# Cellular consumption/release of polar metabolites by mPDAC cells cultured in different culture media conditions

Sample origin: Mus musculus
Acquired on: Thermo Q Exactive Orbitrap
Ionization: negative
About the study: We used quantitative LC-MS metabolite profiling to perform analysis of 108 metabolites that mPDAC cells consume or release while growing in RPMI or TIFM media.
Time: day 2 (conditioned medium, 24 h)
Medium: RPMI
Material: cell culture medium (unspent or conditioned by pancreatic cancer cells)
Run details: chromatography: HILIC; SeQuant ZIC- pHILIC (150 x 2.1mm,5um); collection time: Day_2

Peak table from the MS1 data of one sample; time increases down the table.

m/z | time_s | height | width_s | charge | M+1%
284.270 | 605 | 2.1e4 | 14 | - | -
131.031 | 605 | 2.0e4 | 11 | - | -
74.200 | 605 | 1.9e4 | 28 | - | -
302.975 | 606 | 1.7e5 | 15 | - | -
100.041 | 606 | 1.3e5 | 51 | - | -
197.086 | 606 | 6.9e4 | 12 | - | -
341.112 | 606 | 2.3e4 | 7 | - | -
341.033 | 606 | 1.9e4 | 8 | - | -
378.957 | 607 | 2.2e5 | 14 | 1 | 18
82.030 | 607 | 9.8e4 | 46 | - | -
132.924 | 607 | 6.9e4 | 19 | - | -
123.057 | 607 | 2.7e4 | 27 | - | -
140.920 | 607 | 2.6e4 | 20 | - | -
192.913 | 607 | 2.6e4 | 8 | - | -
112.986 | 607 | 2.3e4 | 8 | - | -
360.946 | 607 | 2.3e4 | 6 | - | -
73.700 | 607 | 2.0e4 | 12 | - | -
301.978 | 609 | 1.9e5 | 14 | 1 | 20
188.058 | 609 | 1.6e5 | 11 | - | -
116.929 | 609 | 1.5e5 | 18 | - | -
369.048 | 609 | 8.6e4 | 12 | - | -
144.031 | 609 | 3.8e4 | 20 | - | -
307.010 | 609 | 3.5e4 | 20 | - | -
187.063 | 609 | 2.8e4 | 23 | - | -
397.008 | 609 | 2.7e4 | 14 | - | -
77.970 | 609 | 2.5e4 | 13 | - | -
298.992 | 609 | 2.2e4 | 7 | - | -
319.030 | 610 | 2.0e5 | 34 | - | -
270.105 | 610 | 1.5e5 | 13 | - | -
209.936 | 610 | 1.4e5 | 14 | 1 | 12
310.904 | 610 | 1.3e5 | 10 | - | -
382.992 | 610 | 5.5e4 | 11 | - | -
94.972 | 610 | 5.0e4 | 15 | - | -
277.966 | 610 | 3.5e4 | 11 | - | -
311.904 | 610 | 3.2e4 | 8 | - | -
243.064 | 610 | 2.9e4 | 14 | - | -
156.945 | 610 | 2.4e4 | 10 | - | -
141.019 | 610 | 2.4e4 | 10 | - | -
207.038 | 610 | 2.3e4 | 11 | - | -
317.003 | 610 | 2.3e4 | 11 | - | -
130.958 | 610 | 2.2e4 | 13 | - | -
286.914 | 611 | 2.0e5 | 12 | - | -
94.991 | 611 | 5.2e4 | 10 | - | -
324.046 | 611 | 4.7e4 | 34 | - | -
292.894 | 611 | 4.2e4 | 10 | - | -
188.941 | 611 | 3.6e4 | 12 | - | -
122.968 | 611 | 3.4e4 | 23 | - | -
287.914 | 611 | 2.9e4 | 12 | - | -
155.948 | 611 | 2.8e4 | 18 | - | -
181.046 | 611 | 2.8e4 | 15 | - | -
123.990 | 611 | 2.7e4 | 17 | - | -
370.871 | 611 | 2.3e4 | 5 | - | -
162.962 | 611 | 2.2e4 | 7 | - | -
227.079 | 611 | 2.0e4 | 10 | - | -
288.911 | 612 | 8.8e4 | 12 | - | -
364.892 | 612 | 2.7e4 | 11 | - | -
313.933 | 613 | 1.1e5 | 17 | - | -
74.025 | 613 | 1.0e5 | 4 | - | -
106.042 | 613 | 8.3e4 | 5 | - | -
234.923 | 613 | 7.3e4 | 12 | - | -
138.060 | 613 | 6.1e4 | 10 | - | -
237.952 | 613 | 3.5e4 | 12 | - | -
212.930 | 613 | 3.3e4 | 13 | - | -
283.108 | 613 | 2.8e4 | 10 | - | -
141.020 | 613 | 2.6e4 | 7 | - | -
103.016 | 613 | 2.1e4 | 21 | - | -
273.885 | 613 | 1.9e4 | 10 | - | -
136.045 | 615 | 9.6e4 | 7 | - | -
233.926 | 615 | 8.1e4 | 14 | - | -
185.024 | 615 | 5.6e4 | 8 | - | -
293.131 | 615 | 5.4e4 | 10 | - | -
225.112 | 615 | 5.3e4 | 10 | - | -
80.917 | 615 | 3.7e4 | 29 | - | -
340.980 | 615 | 3.5e4 | 10 | - | -
411.093 | 615 | 3.2e4 | 15 | - | -
116.026 | 615 | 2.4e4 | 21 | - | -
128.998 | 615 | 2.3e4 | 25 | - | -
257.048 | 615 | 2.1e4 | 5 | - | -
282.012 | 616 | 2.0e5 | 10 | 1 | 17
358.991 | 616 | 2.0e5 | 10 | 1 | 14
283.010 | 616 | 1.4e5 | 10 | - | -
279.002 | 616 | 1.2e5 | 8 | - | -
355.981 | 616 | 9.8e4 | 10 | - | -
279.999 | 616 | 7.4e4 | 10 | - | -
234.072 | 616 | 5.6e4 | 7 | - | -
147.039 | 616 | 4.6e4 | 13 | - | -
290.121 | 616 | 4.3e4 | 8 | - | -
280.009 | 616 | 3.8e4 | 10 | - | -
182.014 | 616 | 3.1e4 | 8 | - | -
201.101 | 616 | 2.3e4 | 12 | - | -
165.060 | 616 | 2.0e4 | 8 | - | -
249.999 | 617 | 1.2e5 | 11 | - | -
106.043 | 617 | 1.1e5 | 8 | - | -
354.083 | 617 | 5.0e4 | 12 | - | -
256.097 | 617 | 4.8e4 | 7 | - | -
237.082 | 617 | 4.8e4 | 6 | - | -
236.955 | 617 | 4.8e4 | 23 | - | -
237.007 | 617 | 4.7e4 | 10 | - | -
200.025 | 617 | 3.2e4 | 7 | - | -
135.946 | 617 | 3.0e4 | 28 | - | -
